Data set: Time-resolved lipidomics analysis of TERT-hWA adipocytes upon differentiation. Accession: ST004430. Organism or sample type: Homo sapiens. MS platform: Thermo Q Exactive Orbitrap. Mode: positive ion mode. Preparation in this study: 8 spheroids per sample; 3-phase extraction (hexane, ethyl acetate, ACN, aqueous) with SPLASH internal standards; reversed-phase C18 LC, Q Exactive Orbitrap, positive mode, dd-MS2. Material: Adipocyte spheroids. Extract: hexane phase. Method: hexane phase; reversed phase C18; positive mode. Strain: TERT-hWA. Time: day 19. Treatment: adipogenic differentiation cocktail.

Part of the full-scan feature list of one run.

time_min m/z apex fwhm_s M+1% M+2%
12.89 943.7362 7.4e4 22 84 -
12.89 415.2727 7.1e4 178 - -
12.89 332.3314 4.8e4 528 - -
12.89 335.1747 4.4e4 172 - -
12.89 460.3061 4.1e4 38 - -
12.89 286.2741 4.0e4 35 - -
12.89 260.1939 4.0e4 111 - -
12.89 429.8439 3.9e4 59 - -
12.89 352.2481 3.9e4 59 - -
12.89 468.8908 3.6e4 65 - -
12.89 563.3702 3.4e4 30 - -
12.94 548.4603 2.9e5 16 - -
12.94 548.5484 2.6e5 16 38 -
12.94 548.4699 2.1e5 11 - -
12.94 744.5270 2.0e5 16 44 -
12.94 590.5516 1.9e5 16 39 -
12.94 548.5395 1.8e5 16 - -
12.94 749.4820 1.4e5 19 40 -
12.94 536.8034 7.1e4 523 - -
12.94 359.2540 5.5e4 188 - -
12.94 765.4537 5.2e4 11 - -
12.94 349.0602 4.9e4 175 - -
12.94 777.8132 4.9e4 188 - -
12.94 448.3506 4.8e4 119 - -
12.94 618.5448 4.6e4 11 - -
12.94 455.3138 4.4e4 49 - -
12.94 740.7640 4.4e4 35 - -
12.94 434.7807 4.3e4 86 - -
12.94 285.1310 4.2e4 38 - -
12.94 317.1938 3.5e4 24 - -
12.94 763.5545 3.5e4 57 - -
12.98 604.5658 7.5e4 11 - -
12.98 251.1276 4.6e4 504 - -
12.98 393.2873 3.8e4 33 - -
13.03 666.5676 1.3e5 24 44 -
13.03 786.2536 1.3e5 11 71 50
13.03 465.3774 6.8e4 127 - -
13.03 563.8219 5.2e4 495 - -
13.03 253.2162 4.2e4 361 - -
13.03 317.3052 3.5e4 21 - -
13.07 412.8535 1.5e5 451 - -
13.07 350.9873 5.6e4 178 - -
13.07 409.2719 4.3e4 48 - -
13.07 820.7777 3.9e4 159 - -
13.07 342.3003 3.7e4 30 - -
13.12 469.3295 7.9e4 186 - -
13.12 671.5225 7.4e4 19 - -
13.12 672.5252 6.5e4 38 - -
13.12 295.2119 4.0e4 509 - -
13.12 699.4963 3.9e4 16 - -
13.12 567.8917 3.7e4 30 - -
13.12 400.2333 3.7e4 108 - -
13.12 699.7964 3.6e4 70 - -
13.16 698.5940 5.4e4 13 - -
13.16 313.2352 4.0e4 59 - -
13.16 371.8848 3.6e4 32 - -
13.16 703.5468 3.4e4 16 - -
13.21 640.5520 2.8e5 16 44 -
13.21 393.2992 2.2e5 188 - -
13.21 645.5069 2.0e5 19 39 -
13.21 716.4673 8.3e4 14 - -
13.21 668.5838 7.6e4 19 - -
13.25 659.5008 1.5e5 13 47 -
13.25 661.4808 6.1e4 16 - -
13.25 269.1362 5.4e4 57 - -
13.25 283.1511 3.4e4 22 - -
13.30 652.6721 1.8e5 16 44 -
13.30 596.6094 1.3e5 16 - -
13.30 624.6413 8.5e4 19 - -
13.30 288.2171 4.7e4 183 - -
13.30 541.4511 3.1e4 16 - -
13.34 639.6594 5.9e4 21 - -
13.34 402.3581 3.7e4 30 - -
13.39 818.1891 1.8e5 19 72 57
13.39 339.2888 6.0e4 27 - -
13.39 283.1902 3.7e4 30 - -
13.43 640.5873 1.7e5 16 39 -
13.43 348.9903 5.8e4 183 - -
13.43 442.3028 5.0e4 175 - -
13.43 265.1801 4.0e4 172 - -
13.43 385.2351 3.9e4 46 - -
13.48 813.6582 1.7e5 16 60 -
13.48 529.4622 1.2e5 16 - -
13.48 809.7071 7.8e4 13 - -
13.48 787.6423 5.6e4 16 - -
13.52 271.0329 5.8e4 46 - -
13.52 366.2640 3.8e4 19 - -
13.57 607.4706 1.9e5 13 - -
13.57 268.1756 4.7e4 382 - -
13.57 1118.2432 4.3e4 11 - -
13.57 285.2425 4.0e4 180 - -
13.57 399.1783 3.8e4 57 - -
13.61 1086.3080 7.2e4 11 - -
13.61 454.2932 4.9e4 183 - -
13.61 267.1206 4.0e4 27 - -
13.61 319.2844 3.6e4 27 - -
13.61 326.3419 3.6e4 24 - -
13.66 726.2866 1.4e5 14 72 -
13.66 811.6415 7.6e4 62 - -
13.66 271.1154 4.8e4 180 - -
